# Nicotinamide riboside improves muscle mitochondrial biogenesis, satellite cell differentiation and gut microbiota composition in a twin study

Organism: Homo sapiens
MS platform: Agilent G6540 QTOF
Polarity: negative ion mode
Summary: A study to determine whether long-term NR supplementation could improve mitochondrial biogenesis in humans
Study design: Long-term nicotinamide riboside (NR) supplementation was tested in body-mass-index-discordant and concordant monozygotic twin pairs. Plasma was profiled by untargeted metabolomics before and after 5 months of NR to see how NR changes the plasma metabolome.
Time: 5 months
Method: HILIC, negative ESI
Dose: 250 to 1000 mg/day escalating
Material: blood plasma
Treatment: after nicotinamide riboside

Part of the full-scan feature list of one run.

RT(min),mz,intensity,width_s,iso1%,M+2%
11.37,588.998,1.2e3,12,-,-
11.37,330.998,1.1e3,15,-,-
11.37,845.003,9.7e2,31,-,-
11.37,795.012,8.0e2,6,-,-
11.37,224.997,8.0e2,5,-,-
11.38,552.999,1.3e3,35,-,-
11.38,518.996,1.1e3,11,-,-
11.38,675.000,1.1e3,13,-,-
11.38,741.004,8.6e2,12,-,-
11.38,811.005,8.5e2,15,-,-
11.38,917.006,8.2e2,17,-,-
11.39,404.998,1.2e3,24,-,-
11.39,424.998,1.1e3,9,-,-
11.39,765.004,1.1e3,53,-,-
11.39,412.997,1.0e3,18,-,-
11.39,725.010,1.0e3,6,-,-
11.39,442.993,9.6e2,10,-,-
11.39,773.008,9.2e2,18,-,-
11.39,476.989,8.5e2,5,-,-
11.39,1011.007,8.0e2,33,-,-
11.40,494.991,1.1e3,5,-,-
11.40,797.003,1.0e3,16,-,-
11.40,901.003,8.8e2,21,-,-
11.40,837.003,8.4e2,39,-,-
11.41,434.995,1.2e3,15,-,-
11.41,555.000,1.2e3,41,-,-
11.41,802.997,1.1e3,10,-,-
11.41,306.994,1.1e3,9,-,-
11.41,677.001,1.1e3,21,-,-
11.41,907.007,8.7e2,59,-,-
11.41,791.009,8.2e2,7,-,-
11.41,1033.998,8.1e2,9,-,-
11.42,590.997,1.2e3,37,-,-
11.42,711.003,1.0e3,39,-,-
11.42,685.002,9.9e2,31,-,-
11.43,667.000,1.3e3,72,-,-
11.43,739.004,1.2e3,41,-,-
11.43,478.995,1.2e3,31,-,-
11.44,366.995,1.3e3,12,-,-
11.44,578.999,1.2e3,35,-,-
11.44,504.994,1.1e3,4,-,-
11.44,652.994,1.1e3,9,-,-
11.44,783.004,1.1e3,30,-,-
11.44,847.006,9.9e2,37,-,-
11.44,247.000,9.8e2,28,-,-
11.44,638.996,9.6e2,4,-,-
11.44,995.009,9.2e2,7,-,-
11.44,328.993,8.8e2,9,-,-
11.45,761.003,1.2e3,15,-,-
11.45,428.995,1.1e3,14,-,-
11.45,592.998,1.1e3,51,-,-
11.45,682.998,1.1e3,17,-,-
11.45,484.989,9.9e2,6,-,-
11.45,740.992,8.5e2,5,-,-
11.45,937.008,8.0e2,43,-,-
11.46,704.999,1.1e3,21,-,-
11.46,250.992,1.1e3,18,-,-
11.46,857.002,1.0e3,21,-,-
11.46,290.996,1.0e3,5,-,-
11.46,816.999,9.6e2,9,-,-
11.46,674.997,9.5e2,6,-,-
11.46,600.992,9.4e2,6,-,-
11.46,823.008,9.4e2,45,-,-
11.46,696.999,9.3e2,4,-,-
11.46,272.993,8.6e2,11,-,-
11.46,260.997,8.4e2,9,-,-
11.46,853.004,8.3e2,24,-,-
11.47,616.995,1.1e3,9,-,-
11.47,839.003,9.7e2,21,-,-
11.47,660.993,8.3e2,6,-,-
11.48,544.999,1.2e3,40,-,-
11.48,298.996,1.2e3,76,-,-
11.48,634.997,1.2e3,35,-,-
11.48,316.992,9.9e2,16,-,-
11.48,795.002,9.8e2,27,-,-
11.48,639.002,9.6e2,7,-,-
11.48,192.991,9.4e2,42,-,-
11.48,334.995,9.4e2,7,-,-
11.48,665.007,9.2e2,9,-,-
11.48,754.996,9.2e2,10,-,-
11.49,250.996,1.2e3,5,-,-
11.49,180.990,1.1e3,56,-,-
11.49,398.996,1.1e3,18,-,-
11.49,320.997,1.0e3,7,-,-
11.49,378.993,9.8e2,12,-,-
11.49,288.995,9.6e2,19,-,-
11.49,997.012,9.3e2,24,-,-
11.49,749.010,8.9e2,5,-,-
11.49,785.004,8.8e2,21,-,-
11.49,947.009,8.7e2,31,-,-
11.50,622.998,1.2e3,53,-,-
11.50,965.006,8.4e2,15,-,-
11.51,392.994,1.2e3,9,-,-
11.51,492.994,1.0e3,13,-,-
11.51,282.995,9.7e2,8,-,-
11.51,730.998,9.4e2,6,-,-
11.51,892.995,8.9e2,3,-,-
11.51,829.008,8.7e2,6,-,-
11.51,674.990,8.5e2,5,-,-
11.52,692.999,1.2e3,20,-,-
11.52,861.002,9.3e2,28,-,-
11.53,480.995,1.2e3,18,-,-
11.53,352.994,1.1e3,18,-,-
11.53,513.003,9.7e2,6,-,-
11.54,448.998,1.2e3,12,-,-
11.54,612.994,9.9e2,7,-,-
11.54,973.006,8.6e2,34,-,-
11.54,908.998,8.3e2,14,-,-
11.55,691.004,9.3e2,4,-,-
11.56,530.993,1.2e3,11,-,-
11.56,262.993,8.8e2,6,-,-
11.57,307.000,1.1e3,6,-,-
11.57,556.996,1.1e3,10,-,-
11.57,845.000,1.1e3,6,-,-
11.57,789.004,9.6e2,48,-,-
11.57,937.009,9.4e2,8,-,-
11.57,280.985,8.8e2,5,-,-
11.57,885.005,8.7e2,36,-,-
11.57,927.007,8.6e2,23,-,-
11.57,731.008,8.5e2,6,-,-
11.58,424.991,1.3e3,27,-,-
11.58,641.001,1.2e3,50,-,-
11.58,701.001,1.2e3,34,-,-
11.58,312.992,1.1e3,53,-,-
11.58,611.001,1.1e3,20,-,-
11.58,574.998,1.1e3,21,-,-
11.58,790.998,9.9e2,23,-,-
11.58,881.007,9.2e2,46,-,-
11.58,815.003,9.2e2,28,-,-
11.58,738.998,9.0e2,6,-,-
11.58,811.005,8.4e2,16,-,-
11.58,272.998,8.4e2,13,-,-
11.59,510.996,1.2e3,9,-,-
11.59,751.005,1.1e3,46,-,-
11.59,598.992,1.0e3,9,-,-
11.59,887.006,9.8e2,42,-,-
11.59,365.001,9.7e2,7,-,-
11.59,693.005,9.5e2,13,-,-
11.59,777.006,9.1e2,17,-,-
11.59,905.005,8.5e2,26,-,-
11.60,396.996,1.2e3,4,-,-
11.60,474.995,1.1e3,21,-,-
11.60,775.005,1.1e3,56,-,-
11.60,676.994,1.1e3,4,-,-
11.60,684.997,1.0e3,18,-,-
11.60,832.995,8.6e2,9,-,-
11.61,537.005,1.1e3,6,-,-
11.61,689.003,1.1e3,45,-,-
11.61,306.993,1.0e3,3,-,-
11.61,923.005,8.5e2,33,-,-
11.61,817.004,8.5e2,18,-,-
11.62,392.988,1.2e3,4,-,-
11.62,742.994,1.2e3,5,-,-
11.62,507.000,1.1e3,28,-,-
11.62,813.002,1.0e3,41,-,-
11.62,959.011,9.9e2,17,-,-
11.62,741.003,9.9e2,52,-,-
11.62,92.008,9.8e2,5,-,-
11.62,799.001,8.2e2,4,-,-
11.63,495.001,1.2e3,6,-,-
11.63,560.995,1.2e3,50,-,-
11.63,509.000,1.1e3,5,-,-
11.63,322.997,1.1e3,3,-,-
11.64,745.003,1.2e3,56,-,-
11.64,302.989,1.2e3,9,-,-
11.64,711.003,1.0e3,13,-,-
11.64,563.002,1.0e3,6,-,-
11.64,807.005,9.4e2,72,-,-
11.64,677.003,9.3e2,17,-,-
11.64,871.006,9.2e2,44,-,-
11.64,869.004,8.5e2,29,-,-
11.65,486.993,1.2e3,6,-,-
11.65,348.992,1.0e3,7,-,-
11.66,729.004,1.1e3,56,-,-
11.66,845.007,1.0e3,13,-,-
11.66,669.002,1.0e3,8,-,-
11.66,739.009,9.8e2,5,-,-
11.66,821.005,9.3e2,53,-,-
11.66,260.997,9.1e2,4,-,-
11.66,1003.012,9.0e2,26,-,-
11.66,829.006,8.9e2,10,-,-
11.66,865.017,8.0e2,6,-,-
11.67,570.996,1.2e3,13,-,-
11.67,511.002,1.2e3,6,-,-
11.67,262.994,1.1e3,17,-,-
11.67,292.988,1.0e3,20,-,-
11.67,827.009,1.0e3,18,-,-
11.67,737.002,1.0e3,59,-,-
11.67,697.008,1.0e3,9,-,-
11.67,690.993,9.4e2,4,-,-
11.67,653.007,9.3e2,9,-,-
11.67,330.993,8.5e2,12,-,-
11.67,839.014,8.2e2,10,-,-
11.68,512.997,1.3e3,15,-,-
11.68,613.001,1.2e3,42,-,-
11.68,338.991,1.2e3,7,-,-
11.68,404.996,1.1e3,22,-,-
11.68,735.005,1.1e3,20,-,-
11.68,398.999,1.0e3,17,-,-
11.68,819.005,9.6e2,13,-,-
